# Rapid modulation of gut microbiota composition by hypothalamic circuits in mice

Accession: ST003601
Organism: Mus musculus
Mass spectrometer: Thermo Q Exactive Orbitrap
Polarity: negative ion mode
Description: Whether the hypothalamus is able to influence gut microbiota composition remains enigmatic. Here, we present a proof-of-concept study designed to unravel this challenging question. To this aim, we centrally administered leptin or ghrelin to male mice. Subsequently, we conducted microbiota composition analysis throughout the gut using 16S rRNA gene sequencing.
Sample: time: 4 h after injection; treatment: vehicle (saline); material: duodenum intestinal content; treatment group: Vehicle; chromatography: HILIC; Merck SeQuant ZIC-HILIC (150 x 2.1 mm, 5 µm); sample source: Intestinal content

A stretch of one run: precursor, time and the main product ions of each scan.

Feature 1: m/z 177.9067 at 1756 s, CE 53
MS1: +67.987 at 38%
(61.988) 100;
(67.294) 13;
(98.011) 14;
(102.551) 14;
(107.866) 14;
(151.484) 13

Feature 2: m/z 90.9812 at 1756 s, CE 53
(50.983) 67;
(58.070) 68;
(58.909) 71;
(59.089) 95;
(62.888) 64;
(63.067) 75;
(65.949) 77;
(67.898) 90;
(69.082) 100;
(72.070) 87;
(79.115) 88

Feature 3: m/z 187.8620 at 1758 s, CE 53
(61.988) 100;
(65.900) 2;
(92.889) 2;
(106.079) 2;
(141.869) 51;
(159.880) 41;
(165.018) 2;
(175.002) 2;
(187.863) 7

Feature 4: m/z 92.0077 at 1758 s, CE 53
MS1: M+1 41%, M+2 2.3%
(68.570) 100;
(83.848) 92

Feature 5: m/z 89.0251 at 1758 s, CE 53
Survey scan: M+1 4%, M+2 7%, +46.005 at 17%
(57.302) 3;
(60.023) 4;
(62.281) 4;
(85.771) 4;
(86.614) 5;
(89.025) 100

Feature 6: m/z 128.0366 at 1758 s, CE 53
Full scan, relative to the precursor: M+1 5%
(55.897) 13;
(59.046) 12;
(59.359) 13;
(63.289) 14;
(63.556) 11;
(68.426) 12;
(74.331) 12;
(80.517) 14;
(84.518) 13;
(87.533) 14;
(114.236) 13;
(128.037) 100

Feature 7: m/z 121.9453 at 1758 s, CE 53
(57.663) 2;
(61.988) 100;
(93.299) 2;
(94.030) 2;
(101.034) 3;
(101.689) 2

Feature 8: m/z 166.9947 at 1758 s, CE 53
(65.895) 14;
(68.996) 100;
(76.884) 13;
(91.992) 32

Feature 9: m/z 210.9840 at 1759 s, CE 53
(50.343) 81;
(63.005) 72;
(68.996) 89;
(71.850) 72;
(73.111) 90;
(75.768) 99;
(91.990) 94;
(98.228) 94;
(132.608) 89;
(147.404) 100;
(160.729) 87

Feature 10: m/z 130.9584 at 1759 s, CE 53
(53.404) 75;
(86.941) 100

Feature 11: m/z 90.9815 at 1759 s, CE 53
(51.118) 83;
(59.068) 66;
(71.504) 100;
(72.931) 71;
(75.265) 69;
(76.265) 71

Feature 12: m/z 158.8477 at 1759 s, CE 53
(56.996) 44;
(72.902) 48;
(89.036) 57;
(91.989) 65;
(158.848) 100

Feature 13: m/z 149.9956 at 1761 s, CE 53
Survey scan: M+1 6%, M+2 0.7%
(50.308) 23;
(55.311) 29;
(65.574) 25;
(90.180) 31;
(91.993) 53;
(101.711) 27;
(106.006) 59;
(106.735) 29;
(149.996) 100

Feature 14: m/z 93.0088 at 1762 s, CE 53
(64.007) 27;
(65.015) 72;
(65.999) 20;
(90.107) 20;
(93.010) 100

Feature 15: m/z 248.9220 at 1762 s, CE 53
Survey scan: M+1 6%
(61.988) 17;
(82.889) 18;
(91.992) 42;
(99.927) 100;
(171.977) 15;
(244.748) 20

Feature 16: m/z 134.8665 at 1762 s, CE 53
(65.015) 20;
(91.988) 10;
(91.993) 10;
(92.026) 30;
(126.056) 8;
(134.867) 100

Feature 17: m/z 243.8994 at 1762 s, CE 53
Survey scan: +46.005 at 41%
(51.934) 16;
(61.988) 100;
(91.992) 16;
(122.919) 16

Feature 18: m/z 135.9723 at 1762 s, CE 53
(58.274) 6;
(61.509) 7;
(61.581) 6;
(61.988) 100;
(67.674) 6;
(84.146) 6;
(86.709) 8;
(88.832) 7;
(96.605) 7;
(109.170) 7;
(112.060) 8;
(119.715) 8;
(135.972) 12

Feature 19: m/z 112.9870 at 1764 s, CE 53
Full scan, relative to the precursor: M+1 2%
(68.996) 100;
(112.987) 4

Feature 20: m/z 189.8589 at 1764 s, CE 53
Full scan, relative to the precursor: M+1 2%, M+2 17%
(61.988) 100;
(68.887) 5;
(91.992) 9;
(143.867) 59;
(145.055) 5;
(161.877) 31;
(184.204) 5;
(189.860) 6

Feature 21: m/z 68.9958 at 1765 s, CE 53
(50.161) 91;
(50.304) 71;
(50.519) 74;
(51.782) 100;
(53.170) 77;
(56.206) 92;
(59.672) 100;
(64.188) 89

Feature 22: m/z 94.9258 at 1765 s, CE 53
(58.291) 63;
(68.795) 54;
(91.990) 100;
(94.926) 92

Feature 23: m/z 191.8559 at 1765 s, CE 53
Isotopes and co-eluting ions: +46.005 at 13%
(61.988) 100;
(91.989) 16;
(91.994) 12;
(98.060) 12;
(104.041) 10;
(145.864) 24;
(163.874) 13

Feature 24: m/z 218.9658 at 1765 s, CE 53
(51.039) 16;
(53.010) 18;
(61.988) 100;
(64.986) 17;
(68.996) 82;
(91.989) 26

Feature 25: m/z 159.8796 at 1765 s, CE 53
(61.989) 100;
(90.882) 28;
(141.870) 34;
(159.879) 38

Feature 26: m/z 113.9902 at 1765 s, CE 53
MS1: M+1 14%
(53.091) 36;
(64.689) 45;
(67.353) 42;
(68.996) 100;
(69.999) 94;
(80.999) 39;
(88.720) 48

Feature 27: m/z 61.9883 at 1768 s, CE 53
(61.988) 100

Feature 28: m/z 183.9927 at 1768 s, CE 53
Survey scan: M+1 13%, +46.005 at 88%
(68.996) 100;
(69.999) 54;
(70.058) 3;
(112.987) 9;
(113.991) 18;
(126.900) 4

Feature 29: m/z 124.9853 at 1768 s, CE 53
(61.988) 100;
(88.034) 4;
(91.991) 6;
(96.961) 12

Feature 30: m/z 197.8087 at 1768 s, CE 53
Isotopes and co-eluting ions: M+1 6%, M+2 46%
(61.988) 76;
(68.996) 30;
(160.844) 52;
(162.841) 100;
(197.809) 66

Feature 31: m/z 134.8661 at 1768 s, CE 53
(65.015) 35;
(66.010) 15;
(92.027) 51;
(102.124) 11;
(112.139) 11;
(134.867) 100

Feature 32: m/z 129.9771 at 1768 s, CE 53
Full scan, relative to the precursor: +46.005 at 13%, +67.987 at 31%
(61.988) 100;
(64.326) 6;
(99.500) 6;
(105.314) 6;
(107.617) 6

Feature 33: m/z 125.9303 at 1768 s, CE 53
(60.083) 37;
(65.999) 51;
(125.930) 100

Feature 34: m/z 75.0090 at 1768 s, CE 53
(54.944) 16;
(62.905) 17;
(64.375) 18;
(65.621) 18;
(75.009) 100

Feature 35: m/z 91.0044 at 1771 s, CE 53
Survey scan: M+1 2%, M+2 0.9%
(51.294) 83;
(52.315) 92;
(54.528) 87;
(62.033) 98;
(73.498) 100

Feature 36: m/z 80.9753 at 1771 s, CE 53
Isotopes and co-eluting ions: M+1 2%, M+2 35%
(75.648) 100

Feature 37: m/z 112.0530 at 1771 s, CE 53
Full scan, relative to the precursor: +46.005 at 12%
(57.444) 17;
(64.363) 20;
(65.572) 18;
(77.355) 19;
(84.408) 24;
(112.053) 100

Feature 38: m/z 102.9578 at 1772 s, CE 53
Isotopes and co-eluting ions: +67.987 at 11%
(55.419) 30;
(59.097) 35;
(59.199) 44;
(60.175) 41;
(61.988) 100;
(91.992) 41

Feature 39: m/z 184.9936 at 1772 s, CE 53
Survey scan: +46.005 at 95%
(68.996) 100;
(91.989) 26;
(91.994) 24;
(107.934) 16;
(114.991) 21;
(145.981) 17

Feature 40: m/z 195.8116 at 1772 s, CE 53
(61.988) 67;
(91.992) 47;
(137.930) 29;
(149.995) 25;
(160.844) 100

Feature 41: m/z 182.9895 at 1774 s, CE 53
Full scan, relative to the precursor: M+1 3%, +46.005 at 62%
(68.996) 100;
(112.987) 27

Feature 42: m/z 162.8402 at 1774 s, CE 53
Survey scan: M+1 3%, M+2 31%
(61.988) 100;
(91.991) 3;
(162.841) 35

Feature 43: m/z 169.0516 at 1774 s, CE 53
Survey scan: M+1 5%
(58.029) 85;
(61.969) 79;
(91.993) 100;
(142.927) 89

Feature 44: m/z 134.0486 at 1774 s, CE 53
(85.921) 18;
(91.991) 24;
(92.026) 20;
(107.037) 37;
(134.049) 100

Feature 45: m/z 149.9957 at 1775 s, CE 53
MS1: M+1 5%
(65.999) 51;
(91.989) 100;
(91.994) 57;
(92.929) 58

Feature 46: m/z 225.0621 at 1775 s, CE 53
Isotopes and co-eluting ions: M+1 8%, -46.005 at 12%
(75.032) 82;
(91.991) 100;
(136.927) 98;
(146.051) 85;
(162.904) 85;
(165.036) 86;
(169.923) 88

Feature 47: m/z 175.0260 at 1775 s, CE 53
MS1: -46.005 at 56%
(59.083) 40;
(60.283) 40;
(87.010) 100;
(91.992) 80;
(110.412) 44;
(136.307) 44

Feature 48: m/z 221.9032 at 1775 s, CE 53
(55.963) 45;
(91.991) 100;
(99.927) 66;
(118.901) 63;
(135.006) 43;
(195.104) 72

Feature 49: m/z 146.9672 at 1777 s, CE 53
(61.988) 100

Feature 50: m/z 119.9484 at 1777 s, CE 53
(61.988) 100

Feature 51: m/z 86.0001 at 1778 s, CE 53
(57.641) 6;
(77.482) 7;
(82.700) 6;
(83.593) 6;
(86.000) 100

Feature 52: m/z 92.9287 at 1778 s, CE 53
(56.958) 20;
(64.007) 21;
(65.015) 63;
(92.929) 100

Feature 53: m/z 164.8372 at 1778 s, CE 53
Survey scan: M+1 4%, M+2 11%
(61.053) 19;
(61.988) 56;
(66.887) 20;
(130.931) 23;
(164.838) 100

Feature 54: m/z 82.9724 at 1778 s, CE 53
(61.064) 87;
(70.755) 100

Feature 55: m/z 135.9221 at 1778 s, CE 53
(60.037) 6;
(61.007) 6;
(61.988) 100;
(65.015) 7;
(94.020) 7

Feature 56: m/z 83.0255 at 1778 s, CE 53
(51.154) 9;
(54.100) 9;
(57.028) 10;
(66.346) 9;
(78.194) 10;
(83.026) 100

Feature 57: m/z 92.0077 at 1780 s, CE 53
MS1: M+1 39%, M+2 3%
(51.471) 83;
(54.282) 83;
(56.113) 80;
(59.269) 100;
(68.659) 89

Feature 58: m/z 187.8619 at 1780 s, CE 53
(56.911) 4;
(61.988) 100;
(91.993) 5;
(123.917) 5;
(141.869) 53;
(159.880) 34;
(187.863) 7

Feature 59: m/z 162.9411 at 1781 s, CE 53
(55.077) 3;
(61.988) 100;
(77.076) 3;
(91.993) 5;
(101.083) 3

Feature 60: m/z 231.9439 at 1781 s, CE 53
(61.988) 100;
(77.873) 4;
(78.064) 4;
(91.989) 5;
(99.927) 16

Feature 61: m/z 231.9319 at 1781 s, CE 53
(61.988) 100;
(90.121) 5;
(91.989) 7;
(99.030) 5;
(99.927) 17;
(146.967) 7

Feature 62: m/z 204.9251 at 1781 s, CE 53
(61.988) 100;
(74.542) 6;
(76.846) 6;
(110.694) 6;
(141.514) 6;
(163.445) 6;
(179.776) 7;
(197.072) 6

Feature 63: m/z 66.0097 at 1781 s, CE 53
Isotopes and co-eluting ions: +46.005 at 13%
(54.207) 1;
(56.578) 1;
(66.010) 100

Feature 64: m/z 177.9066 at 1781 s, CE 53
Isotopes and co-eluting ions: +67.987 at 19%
(61.988) 100;
(91.989) 30;
(98.123) 14;
(110.848) 14;
(164.805) 16

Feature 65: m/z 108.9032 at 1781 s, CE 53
(50.172) 69;
(51.696) 64;
(66.412) 100;
(76.601) 77;
(88.508) 86;
(98.864) 84

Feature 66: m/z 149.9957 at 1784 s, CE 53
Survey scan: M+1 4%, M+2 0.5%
(51.002) 15;
(87.949) 17;
(106.006) 52;
(144.083) 18;
(145.916) 16;
(149.996) 100

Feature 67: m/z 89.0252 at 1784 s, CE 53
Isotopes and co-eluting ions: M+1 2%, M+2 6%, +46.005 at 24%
(53.515) 4;
(53.826) 4;
(54.627) 4;
(62.560) 4;
(66.693) 4;
(89.025) 100

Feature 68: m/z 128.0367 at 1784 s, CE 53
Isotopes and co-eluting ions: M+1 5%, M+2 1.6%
(51.272) 12;
(54.407) 11;
(54.890) 10;
(62.673) 12;
(67.168) 11;
(90.954) 15;
(128.037) 100

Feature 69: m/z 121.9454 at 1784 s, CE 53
(61.988) 100;
(63.993) 3;
(91.990) 4;
(94.031) 3;
(121.946) 3

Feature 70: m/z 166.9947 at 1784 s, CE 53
(56.075) 13;
(65.686) 16;
(68.996) 100;
(85.283) 13;
(130.219) 15;
(160.844) 18

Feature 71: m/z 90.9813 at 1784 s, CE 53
(60.431) 98;
(73.084) 98;
(74.788) 85;
(86.595) 100

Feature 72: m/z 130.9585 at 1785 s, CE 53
(58.020) 78;
(59.664) 85;
(61.988) 93;
(66.885) 100;
(108.671) 97

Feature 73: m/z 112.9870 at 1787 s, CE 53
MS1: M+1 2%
(68.996) 100;
(112.987) 4

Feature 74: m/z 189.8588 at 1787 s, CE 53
(61.988) 100;
(91.990) 19;
(120.133) 8;
(143.866) 45;
(161.877) 29
